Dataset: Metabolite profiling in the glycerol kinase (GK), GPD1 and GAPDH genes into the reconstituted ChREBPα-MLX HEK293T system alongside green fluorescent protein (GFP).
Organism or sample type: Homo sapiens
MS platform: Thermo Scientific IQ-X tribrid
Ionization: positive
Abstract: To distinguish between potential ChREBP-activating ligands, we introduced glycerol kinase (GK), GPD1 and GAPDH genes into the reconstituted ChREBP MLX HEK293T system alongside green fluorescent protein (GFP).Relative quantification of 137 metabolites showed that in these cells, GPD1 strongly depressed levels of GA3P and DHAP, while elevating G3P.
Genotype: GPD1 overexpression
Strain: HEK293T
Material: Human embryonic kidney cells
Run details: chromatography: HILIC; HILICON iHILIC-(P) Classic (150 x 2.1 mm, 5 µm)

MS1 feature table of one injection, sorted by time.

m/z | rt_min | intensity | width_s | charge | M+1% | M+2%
195.080 | 6.91 | 6.6e4 | 9 | - | - | -
285.120 | 6.91 | 6.4e4 | 7 | - | - | -
876.110 | 6.93 | 6.3e5 | 6 | 1 | 25 | 35
127.021 | 6.93 | 4.0e5 | 7 | - | - | -
380.113 | 6.93 | 2.8e5 | 12 | 1 | 16 | -
204.098 | 6.93 | 1.8e5 | 10 | - | - | -
127.019 | 6.93 | 1.2e5 | 12 | - | - | -
539.022 | 6.93 | 1.1e5 | 9 | - | - | -
518.093 | 6.93 | 1.0e5 | 6 | - | - | -
398.034 | 6.93 | 8.4e4 | 12 | - | - | -
773.077 | 6.93 | 6.5e4 | 12 | - | - | -
789.051 | 6.93 | 6.3e4 | 9 | - | - | -
110.007 | 6.93 | 4.7e4 | 6 | - | - | -
995.168 | 6.96 | 3.9e5 | 6 | - | - | -
120.058 | 6.96 | 2.3e5 | 9 | - | - | -
120.073 | 6.96 | 2.2e5 | 12 | - | - | -
370.096 | 6.96 | 2.0e5 | 7 | - | - | -
207.640 | 6.96 | 1.2e5 | 7 | 2 | 23 | -
932.661 | 6.96 | 1.0e5 | 6 | - | - | -
414.008 | 6.96 | 6.5e4 | 9 | - | - | -
935.641 | 6.96 | 5.4e4 | 6 | - | - | -
274.188 | 6.98 | 6.7e4 | 16 | - | - | -
414.272 | 6.98 | 5.5e4 | 10 | - | - | -
308.115 | 7.00 | 2.4e5 | 10 | - | - | -
782.395 | 7.00 | 1.8e5 | 7 | - | - | -
98.060 | 7.00 | 1.1e5 | 12 | - | - | -
782.597 | 7.00 | 9.6e4 | 7 | - | - | -
320.146 | 7.00 | 8.1e4 | 7 | - | - | -
120.413 | 7.00 | 6.6e4 | 9 | - | - | -
119.720 | 7.00 | 6.0e4 | 9 | - | - | -
290.105 | 7.00 | 4.1e4 | 7 | - | - | -
197.104 | 7.03 | 4.3e5 | 10 | 1 | 8 | -
405.144 | 7.03 | 1.3e5 | 10 | - | - | -
175.072 | 7.03 | 1.3e5 | 9 | - | - | -
103.052 | 7.03 | 1.2e5 | 9 | - | - | -
75.057 | 7.03 | 8.2e4 | 9 | - | - | -
198.043 | 7.03 | 6.8e4 | 12 | - | - | -
249.108 | 7.03 | 6.1e4 | 7 | - | - | -
97.076 | 7.03 | 5.8e4 | 13 | - | - | -
307.119 | 7.03 | 4.8e4 | 10 | - | - | -
214.130 | 7.03 | 3.9e4 | 9 | - | - | -
486.231 | 7.03 | 3.8e4 | 7 | - | - | -
233.113 | 7.05 | 6.5e5 | 9 | 1 | 10 | -
196.064 | 7.05 | 5.2e5 | 7 | - | - | -
130.086 | 7.05 | 5.0e5 | 9 | - | - | -
241.130 | 7.05 | 2.9e5 | 9 | - | - | -
214.091 | 7.05 | 2.7e5 | 27 | - | - | -
596.217 | 7.05 | 1.7e5 | 9 | 1 | 24 | -
458.225 | 7.05 | 1.4e5 | 9 | - | - | -
102.051 | 7.05 | 1.2e5 | 10 | - | - | -
189.100 | 7.05 | 1.1e5 | 7 | - | - | -
176.128 | 7.05 | 1.1e5 | 7 | - | - | -
120.077 | 7.05 | 8.8e4 | 10 | - | - | -
179.037 | 7.05 | 8.4e4 | 7 | - | - | -
246.181 | 7.05 | 7.5e4 | 9 | - | - | -
977.491 | 7.05 | 6.6e4 | 6 | - | - | -
384.151 | 7.05 | 6.4e4 | 13 | - | - | -
276.169 | 7.05 | 6.2e4 | 10 | - | - | -
222.098 | 7.05 | 6.1e4 | 14 | - | - | -
226.083 | 7.05 | 6.0e4 | 8 | - | - | -
180.077 | 7.05 | 5.8e4 | 12 | - | - | -
289.052 | 7.05 | 5.7e4 | 9 | - | - | -
428.262 | 7.05 | 5.2e4 | 12 | - | - | -
281.081 | 7.05 | 4.6e4 | 6 | - | - | -
437.188 | 7.05 | 4.3e4 | 7 | - | - | -
781.993 | 7.05 | 4.2e4 | 7 | - | - | -
502.276 | 7.05 | 3.8e4 | 9 | - | - | -
148.097 | 7.08 | 6.6e5 | 7 | - | - | -
193.064 | 7.08 | 4.0e5 | 8 | - | - | -
171.077 | 7.08 | 3.6e5 | 7 | - | - | -
374.042 | 7.08 | 3.3e5 | 8 | - | - | -
194.085 | 7.08 | 3.3e5 | 39 | - | - | -
368.157 | 7.08 | 2.9e5 | 12 | 1 | 20 | -
276.119 | 7.08 | 2.6e5 | 8 | - | - | -
422.106 | 7.08 | 2.0e5 | 9 | - | - | -
290.064 | 7.08 | 1.3e5 | 8 | - | - | -
190.082 | 7.08 | 1.3e5 | 8 | - | - | -
390.108 | 7.08 | 8.7e4 | 8 | - | - | -
406.132 | 7.08 | 8.0e4 | 9 | - | - | -
290.171 | 7.08 | 7.8e4 | 4 | - | - | -
782.796 | 7.08 | 7.1e4 | 9 | - | - | -
179.049 | 7.08 | 5.7e4 | 19 | - | - | -
190.119 | 7.08 | 5.3e4 | 6 | - | - | -
214.100 | 7.08 | 4.6e4 | 19 | - | - | -
173.056 | 7.08 | 4.4e4 | 6 | - | - | -
102.091 | 7.08 | 3.8e4 | 9 | - | - | -
129.066 | 7.10 | 5.4e5 | 9 | - | - | -
258.110 | 7.10 | 4.0e5 | 8 | - | - | -
186.124 | 7.10 | 3.3e5 | 8 | - | - | -
342.167 | 7.10 | 2.9e5 | 12 | 1 | 20 | -
336.086 | 7.10 | 2.8e5 | 8 | - | - | -
206.048 | 7.10 | 2.8e5 | 9 | - | - | -
382.173 | 7.10 | 2.4e5 | 10 | 1 | 17 | -
218.114 | 7.10 | 1.7e5 | 15 | - | - | -
245.113 | 7.10 | 1.7e5 | 13 | - | - | -
407.076 | 7.10 | 1.3e5 | 11 | - | - | -
249.037 | 7.10 | 1.3e5 | 6 | - | - | -
346.161 | 7.10 | 1.2e5 | 10 | - | - | -
359.230 | 7.10 | 1.1e5 | 8 | - | - | -
174.088 | 7.10 | 1.1e5 | 9 | - | - | -
302.135 | 7.10 | 1.1e5 | 11 | - | - | -
233.063 | 7.10 | 1.1e5 | 6 | - | - | -
228.038 | 7.10 | 9.1e4 | 6 | - | - | -
198.088 | 7.10 | 8.5e4 | 11 | - | - | -
358.068 | 7.10 | 8.2e4 | 6 | - | - | -
344.147 | 7.10 | 7.6e4 | 6 | - | - | -
247.129 | 7.10 | 7.5e4 | 6 | - | - | -
146.093 | 7.10 | 7.3e4 | 6 | - | - | -
265.031 | 7.10 | 6.9e4 | 10 | - | - | -
261.054 | 7.10 | 6.2e4 | 6 | - | - | -
100.076 | 7.10 | 6.1e4 | 12 | - | - | -
188.176 | 7.10 | 4.6e4 | 21 | - | - | -
310.107 | 7.10 | 4.4e4 | 12 | - | - | -
459.155 | 7.10 | 4.1e4 | 6 | - | - | -
229.097 | 7.10 | 4.0e4 | 12 | - | - | -
300.203 | 7.10 | 3.8e4 | 13 | - | - | -
219.027 | 7.13 | 5.6e5 | 11 | 1 | 7 | -
203.053 | 7.13 | 3.9e5 | 9 | - | - | -
234.077 | 7.13 | 3.5e5 | 9 | - | - | -
173.092 | 7.13 | 3.5e5 | 14 | 1 | 7 | -
266.056 | 7.13 | 2.9e5 | 11 | - | - | -
250.082 | 7.13 | 2.7e5 | 9 | - | - | -
400.256 | 7.13 | 2.1e5 | 9 | 1 | 18 | -
124.087 | 7.13 | 1.8e5 | 18 | - | - | -
273.108 | 7.13 | 1.7e5 | 9 | - | - | -
346.048 | 7.13 | 1.4e5 | 9 | - | - | -
99.055 | 7.13 | 1.3e5 | 19 | - | - | -
157.097 | 7.13 | 1.2e5 | 9 | - | - | -
228.089 | 7.13 | 1.1e5 | 11 | - | - | -
228.113 | 7.13 | 9.8e4 | 12 | - | - | -
209.069 | 7.13 | 9.6e4 | 9 | - | - | -
202.180 | 7.13 | 8.0e4 | 16 | - | - | -
163.054 | 7.13 | 7.9e4 | 12 | - | - | -
328.037 | 7.13 | 7.6e4 | 9 | - | - | -
341.219 | 7.13 | 7.1e4 | 13 | - | - | -
369.225 | 7.13 | 6.8e4 | 18 | - | - | -
159.113 | 7.13 | 6.3e4 | 8 | - | - | -
101.060 | 7.13 | 6.3e4 | 8 | - | - | -
226.180 | 7.13 | 5.9e4 | 13 | - | - | -
97.028 | 7.13 | 5.2e4 | 8 | - | - | -
244.166 | 7.13 | 4.7e4 | 6 | - | - | -
293.664 | 7.13 | 4.5e4 | 6 | - | - | -
370.136 | 7.13 | 4.5e4 | 8 | - | - | -
316.151 | 7.13 | 4.3e4 | 9 | - | - | -
236.113 | 7.13 | 3.9e4 | 6 | - | - | -
123.079 | 7.13 | 3.6e4 | 12 | - | - | -
123.040 | 7.13 | 3.6e4 | 11 | - | - | -
198.711 | 7.13 | 3.6e4 | 8 | - | - | -
145.097 | 7.13 | 3.5e4 | 11 | - | - | -
334.082 | 7.13 | 3.3e4 | 11 | - | - | -
406.080 | 7.13 | 3.3e4 | 6 | - | - | -
290.081 | 7.15 | 6.6e5 | 9 | 1 | 9 | -
389.215 | 7.15 | 3.8e5 | 8 | 1 | 20 | -
177.069 | 7.15 | 3.1e5 | 8 | - | - | -
313.115 | 7.15 | 3.1e5 | 8 | - | - | -
180.087 | 7.15 | 3.0e5 | 12 | - | - | -
88.112 | 7.15 | 2.6e5 | 15 | - | - | -
298.097 | 7.15 | 2.0e5 | 16 | - | - | -
148.043 | 7.15 | 1.9e5 | 8 | - | - | -
351.069 | 7.15 | 1.8e5 | 6 | - | - | -
199.624 | 7.15 | 1.8e5 | 11 | 2 | 19 | -
288.167 | 7.15 | 1.7e5 | 8 | - | - | -
310.036 | 7.15 | 1.7e5 | 6 | - | - | -
100.112 | 7.15 | 1.5e5 | 15 | - | - | -
168.066 | 7.15 | 1.3e5 | 14 | - | - | -
261.156 | 7.15 | 1.1e5 | 8 | - | - | -
239.070 | 7.15 | 1.1e5 | 9 | - | - | -
270.169 | 7.15 | 1.0e5 | 8 | - | - | -
228.087 | 7.15 | 1.0e5 | 15 | - | - | -
294.062 | 7.15 | 9.8e4 | 8 | - | - | -
539.331 | 7.15 | 9.3e4 | 9 | - | - | -
203.103 | 7.15 | 9.1e4 | 8 | - | - | -
265.086 | 7.15 | 9.0e4 | 8 | - | - | -
273.054 | 7.15 | 7.7e4 | 8 | - | - | -
330.074 | 7.15 | 7.4e4 | 9 | - | - | -
304.151 | 7.15 | 7.3e4 | 9 | - | - | -
306.077 | 7.15 | 7.0e4 | 9 | - | - | -
260.124 | 7.15 | 6.9e4 | 8 | - | - | -
276.156 | 7.15 | 6.3e4 | 6 | - | - | -
373.172 | 7.15 | 6.3e4 | 11 | - | - | -
228.627 | 7.15 | 5.3e4 | 6 | - | - | -
307.114 | 7.15 | 5.3e4 | 6 | - | - | -
310.087 | 7.15 | 5.3e4 | 14 | - | - | -
116.075 | 7.15 | 5.3e4 | 9 | - | - | -
332.146 | 7.15 | 5.0e4 | 11 | - | - | -
277.095 | 7.15 | 4.8e4 | 8 | - | - | -
326.075 | 7.15 | 4.7e4 | 6 | - | - | -
379.129 | 7.15 | 4.6e4 | 10 | - | - | -
374.241 | 7.15 | 4.4e4 | 21 | - | - | -
122.081 | 7.15 | 4.2e4 | 8 | - | - | -
145.050 | 7.15 | 3.9e4 | 11 | - | - | -
280.097 | 7.15 | 3.6e4 | 14 | - | - | -
188.128 | 7.15 | 3.5e4 | 11 | - | - | -
191.103 | 7.18 | 5.2e5 | 8 | - | - | -
219.098 | 7.18 | 4.1e5 | 8 | - | - | -
130.050 | 7.18 | 3.3e5 | 9 | - | - | -
810.133 | 7.18 | 2.0e5 | 9 | 1 | 26 | -
327.131 | 7.18 | 1.1e5 | 8 | - | - | -
433.205 | 7.18 | 1.1e5 | 8 | - | - | -
385.173 | 7.18 | 1.0e5 | 14 | - | - | -
288.119 | 7.18 | 9.2e4 | 11 | - | - | -
398.240 | 7.18 | 7.7e4 | 11 | - | - | -
513.126 | 7.18 | 7.6e4 | 6 | - | - | -
266.124 | 7.18 | 7.2e4 | 6 | - | - | -
497.179 | 7.18 | 6.7e4 | 8 | - | - | -
77.282 | 7.18 | 6.3e4 | 11 | - | - | -
386.148 | 7.18 | 5.8e4 | 8 | - | - | -
77.283 | 7.18 | 4.8e4 | 11 | - | - | -
126.055 | 7.18 | 4.2e4 | 12 | - | - | -
362.168 | 7.18 | 4.1e4 | 6 | - | - | -
196.081 | 7.18 | 3.8e4 | 6 | - | - | -
165.114 | 7.18 | 3.3e4 | 11 | - | - | -
192.040 | 7.20 | 3.5e5 | 6 | - | - | -
203.139 | 7.20 | 3.3e5 | 9 | - | - | -
276.048 | 7.20 | 2.4e5 | 8 | - | - | -
260.074 | 7.20 | 1.9e5 | 8 | - | - | -
381.146 | 7.20 | 9.7e4 | 8 | - | - | -
309.146 | 7.20 | 6.9e4 | 8 | - | - | -
163.116 | 7.20 | 6.0e4 | 14 | - | - | -
210.012 | 7.20 | 5.6e4 | 6 | - | - | -
343.154 | 7.20 | 5.1e4 | 6 | - | - | -
101.071 | 7.20 | 4.7e4 | 12 | - | - | -
478.183 | 7.20 | 4.1e4 | 14 | - | - | -
232.155 | 7.20 | 3.8e4 | 11 | - | - | -
166.098 | 7.20 | 3.4e4 | 11 | - | - | -
114.055 | 7.23 | 3.7e5 | 12 | - | - | -
255.065 | 7.23 | 1.3e5 | 6 | - | - | -
133.063 | 7.23 | 1.2e5 | 6 | - | - | -
301.116 | 7.23 | 1.2e5 | 6 | - | - | -
398.169 | 7.23 | 1.1e5 | 8 | - | - | -
399.076 | 7.23 | 9.5e4 | 6 | - | - | -
118.050 | 7.23 | 6.4e4 | 6 | - | - | -
435.055 | 7.23 | 4.9e4 | 8 | - | - | -
202.071 | 7.23 | 4.8e4 | 8 | - | - | -
347.157 | 7.23 | 4.3e4 | 6 | - | - | -
161.092 | 7.23 | 4.1e4 | 11 | - | - | -
103.131 | 7.23 | 3.8e4 | 11 | - | - | -
220.082 | 7.25 | 2.7e5 | 12 | - | - | -
361.209 | 7.25 | 2.6e5 | 7 | 1 | 16 | -
205.119 | 7.28 | 3.1e5 | 7 | - | - | -
187.108 | 7.28 | 1.9e5 | 9 | - | - | -
212.165 | 7.28 | 8.6e4 | 16 | - | - | -
115.123 | 7.28 | 8.6e4 | 21 | - | - | -
112.087 | 7.28 | 7.6e4 | 15 | - | - | -
251.070 | 7.30 | 6.5e5 | 6 | - | - | -
83.060 | 7.30 | 6.4e5 | 7 | - | - | -
575.143 | 7.30 | 5.6e5 | 4 | - | - | -
108.056 | 7.30 | 5.5e5 | 6 | - | - | -
230.096 | 7.30 | 5.1e5 | 6 | - | - | -
326.031 | 7.30 | 4.9e5 | 6 | - | - | -
310.057 | 7.30 | 4.7e5 | 4 | - | - | -
86.096 | 7.30 | 4.6e5 | 9 | - | - | -
95.061 | 7.30 | 4.5e5 | 7 | - | - | -
96.056 | 7.30 | 3.9e5 | 6 | - | - | -
305.048 | 7.30 | 3.4e5 | 6 | - | - | -
81.045 | 7.30 | 2.5e5 | 22 | - | - | -
284.080 | 7.30 | 2.4e5 | 6 | - | - | -
168.033 | 7.30 | 2.3e5 | 6 | - | - | -
218.139 | 7.30 | 1.7e5 | 7 | - | - | -
346.125 | 7.30 | 1.7e5 | 4 | - | - | -
287.147 | 7.33 | 6.3e5 | 6 | - | - | -
343.165 | 7.33 | 4.3e5 | 7 | - | - | -
115.050 | 7.38 | 5.0e5 | 9 | - | - | -
131.678 | 7.38 | 2.7e5 | 10 | - | - | -
132.478 | 7.38 | 2.6e5 | 10 | - | - | -
249.156 | 7.38 | 2.1e5 | 6 | - | - | -
72.056 | 7.38 | 1.9e5 | 10 | - | - | -
260.172 | 7.38 | 1.3e5 | 12 | - | - | -
797.202 | 7.40 | 5.2e5 | 6 | - | - | -
154.059 | 7.40 | 5.2e5 | 7 | - | - | -
264.143 | 7.40 | 3.3e5 | 7 | - | - | -
87.079 | 7.40 | 1.9e5 | 10 | - | - | -
520.250 | 7.42 | 3.4e5 | 6 | - | - | -
288.015 | 7.42 | 1.4e5 | 10 | - | - | -
219.134 | 7.45 | 5.8e5 | 10 | - | - | -
493.154 | 7.45 | 1.6e5 | 6 | - | - | -
132.168 | 7.45 | 1.3e5 | 12 | - | - | -
280.092 | 7.47 | 5.4e5 | 9 | - | - | -
126.022 | 7.47 | 4.2e5 | 9 | - | - | -
523.200 | 7.47 | 2.5e5 | 6 | - | - | -
84.044 | 7.50 | 4.2e5 | 7 | - | - | -
262.103 | 7.50 | 2.6e5 | 4 | - | - | -
283.111 | 7.50 | 1.8e5 | 6 | - | - | -
565.195 | 7.50 | 1.6e5 | 6 | - | - | -
436.150 | 7.52 | 4.9e5 | 6 | - | - | -
190.071 | 7.54 | 4.3e5 | 7 | - | - | -
130.063 | 7.54 | 4.3e5 | 7 | - | - | -
401.215 | 7.54 | 2.6e5 | 6 | - | - | -
162.022 | 7.57 | 3.1e5 | 7 | - | - | -
348.045 | 7.57 | 2.0e5 | 7 | - | - | -
199.181 | 7.62 | 5.3e5 | 14 | - | - | -
70.065 | 7.62 | 4.8e5 | 14 | - | - | -
131.034 | 7.64 | 5.0e5 | 11 | - | - | -
85.028 | 7.64 | 4.6e5 | 10 | - | - | -
136.062 | 7.71 | 5.5e5 | 13 | - | - | -
190.071 | 7.71 | 5.4e5 | 6 | - | - | -
428.038 | 7.71 | 4.4e5 | 6 | - | - | -
73.902 | 7.71 | 3.8e5 | 4 | - | - | -
86.060 | 7.71 | 3.6e5 | 4 | - | - | -
166.028 | 7.71 | 3.2e5 | 6 | - | - | -
436.053 | 7.71 | 3.0e5 | 4 | - | - | -
86.097 | 7.71 | 2.9e5 | 6 | - | - | -
189.124 | 7.71 | 2.8e5 | 6 | - | - | -
524.058 | 7.71 | 2.5e5 | 4 | - | - | -
198.089 | 7.71 | 2.3e5 | 4 | - | - | -
74.096 | 7.71 | 2.1e5 | 6 | - | - | -
347.193 | 7.74 | 6.4e5 | 6 | - | - | -
332.562 | 7.74 | 6.4e5 | 6 | - | - | -
144.982 | 7.74 | 3.8e5 | 22 | - | - | -
88.112 | 7.74 | 3.6e5 | 6 | - | - | -
166.086 | 7.74 | 3.5e5 | 25 | - | - | -
117.074 | 7.74 | 3.2e5 | 18 | - | - | -
130.086 | 7.74 | 3.1e5 | 6 | - | - | -
132.066 | 7.74 | 2.9e5 | 16 | - | - | -
201.087 | 7.74 | 2.1e5 | 4 | - | - | -
92.037 | 7.74 | 1.3e5 | 4 | - | - | -
279.094 | 7.74 | 1.3e5 | 13 | - | - | -
405.210 | 7.76 | 4.9e5 | 10 | 1 | 15 | -
473.121 | 7.76 | 2.9e5 | 9 | - | - | -
220.082 | 7.76 | 1.9e5 | 10 | - | - | -
246.145 | 7.76 | 1.1e5 | 9 | - | - | -
345.214 | 7.76 | 8.4e4 | 7 | - | - | -
176.056 | 7.78 | 2.3e5 | 9 | - | - | -
160.133 | 7.78 | 7.8e4 | 15 | - | - | -
190.119 | 7.81 | 3.6e5 | 9 | - | - | -
242.078 | 7.81 | 1.8e5 | 10 | - | - | -
158.045 | 7.81 | 8.9e4 | 7 | - | - | -
115.050 | 7.81 | 5.0e4 | 10 | - | - | -
116.034 | 7.83 | 6.4e5 | 7 | - | - | -
72.044 | 7.83 | 5.4e5 | 10 | - | - | -
91.052 | 7.83 | 1.0e5 | 9 | - | - | -
391.183 | 7.83 | 9.1e4 | 6 | - | - | -
235.994 | 7.83 | 8.2e4 | 6 | - | - | -
341.219 | 7.83 | 7.7e4 | 10 | - | - | -
214.012 | 7.83 | 7.2e4 | 7 | - | - | -
124.052 | 7.83 | 4.6e4 | 13 | - | - | -
147.121 | 7.83 | 4.0e4 | 9 | - | - | -
470.145 | 7.86 | 6.6e5 | 9 | 1 | 24 | -
88.039 | 7.86 | 6.1e5 | 9 | - | - | -
346.048 | 7.86 | 5.0e5 | 9 | 1 | 13 | -
105.068 | 7.86 | 3.2e5 | 7 | - | - | -
951.157 | 7.86 | 1.9e5 | 7 | - | - | -
80.050 | 7.86 | 1.7e5 | 7 | - | - | -
359.193 | 7.86 | 1.6e5 | 7 | - | - | -
312.025 | 7.86 | 1.5e5 | 6 | - | - | -
469.071 | 7.86 | 1.1e5 | 7 | - | - | -
74.024 | 7.86 | 8.8e4 | 9 | - | - | -
104.351 | 7.86 | 4.9e4 | 6 | - | - | -
123.079 | 7.86 | 4.9e4 | 12 | - | - | -
232.155 | 7.86 | 4.9e4 | 12 | - | - | -
115.063 | 7.86 | 4.4e4 | 10 | - | - | -
97.040 | 7.86 | 4.0e4 | 13 | - | - | -
160.108 | 7.86 | 3.9e4 | 7 | - | - | -
103.791 | 7.86 | 3.9e4 | 7 | - | - | -
77.023 | 7.86 | 3.6e4 | 10 | - | - | -
337.118 | 7.86 | 3.5e4 | 10 | - | - | -
179.064 | 7.86 | 3.3e4 | 9 | - | - | -
275.053 | 7.88 | 6.1e5 | 6 | - | - | -
950.823 | 7.88 | 4.7e5 | 7 | - | - | -
361.102 | 7.88 | 3.6e5 | 6 | - | - | -
950.712 | 7.88 | 3.5e5 | 6 | - | - | -
194.085 | 7.88 | 3.4e5 | 9 | - | - | -
204.087 | 7.88 | 3.1e5 | 7 | - | - | -
315.159 | 7.88 | 2.5e5 | 7 | - | - | -
951.046 | 7.88 | 2.4e5 | 9 | - | - | -
950.600 | 7.88 | 2.2e5 | 7 | 3 | 164 | -
387.154 | 7.88 | 1.9e5 | 6 | - | - | -
292.103 | 7.88 | 1.8e5 | 6 | - | - | -
286.151 | 7.88 | 1.6e5 | 6 | - | - | -
98.060 | 7.88 | 1.6e5 | 7 | - | - | -
329.194 | 7.88 | 1.6e5 | 6 | - | - | -
246.080 | 7.88 | 1.4e5 | 7 | - | - | -
345.128 | 7.88 | 1.0e5 | 6 | - | - | -
176.103 | 7.88 | 8.6e4 | 7 | - | - | -
456.202 | 7.88 | 8.6e4 | 6 | - | - | -
306.264 | 7.88 | 7.6e4 | 9 | - | - | -
362.085 | 7.88 | 7.4e4 | 10 | - | - | -
950.489 | 7.88 | 7.2e4 | 7 | - | - | -
180.062 | 7.88 | 6.6e4 | 6 | - | - | -
343.166 | 7.88 | 6.5e4 | 9 | - | - | -
70.037 | 7.88 | 6.5e4 | 6 | - | - | -
365.113 | 7.88 | 6.4e4 | 6 | - | - | -
96.044 | 7.88 | 5.1e4 | 12 | - | - | -
288.120 | 7.88 | 4.9e4 | 10 | - | - | -
141.066 | 7.88 | 4.5e4 | 12 | - | - | -
165.114 | 7.88 | 4.0e4 | 12 | - | - | -
100.039 | 7.88 | 3.9e4 | 7 | - | - | -
265.112 | 7.88 | 3.8e4 | 10 | - | - | -
334.082 | 7.88 | 3.6e4 | 12 | - | - | -
157.097 | 7.88 | 3.6e4 | 10 | - | - | -
188.176 | 7.88 | 3.6e4 | 10 | - | - | -
180.087 | 7.88 | 3.5e4 | 9 | - | - | -
266.124 | 7.91 | 6.2e5 | 7 | - | - | -
377.204 | 7.91 | 3.5e5 | 7 | - | - | -
249.109 | 7.91 | 2.3e5 | 7 | - | - | -
164.056 | 7.91 | 1.9e5 | 6 | - | - | -
355.235 | 7.91 | 1.7e5 | 9 | - | - | -
250.051 | 7.91 | 1.1e5 | 7 | - | - | -
438.014 | 7.91 | 1.1e5 | 13 | - | - | -
95.060 | 7.91 | 9.3e4 | 21 | - | - | -
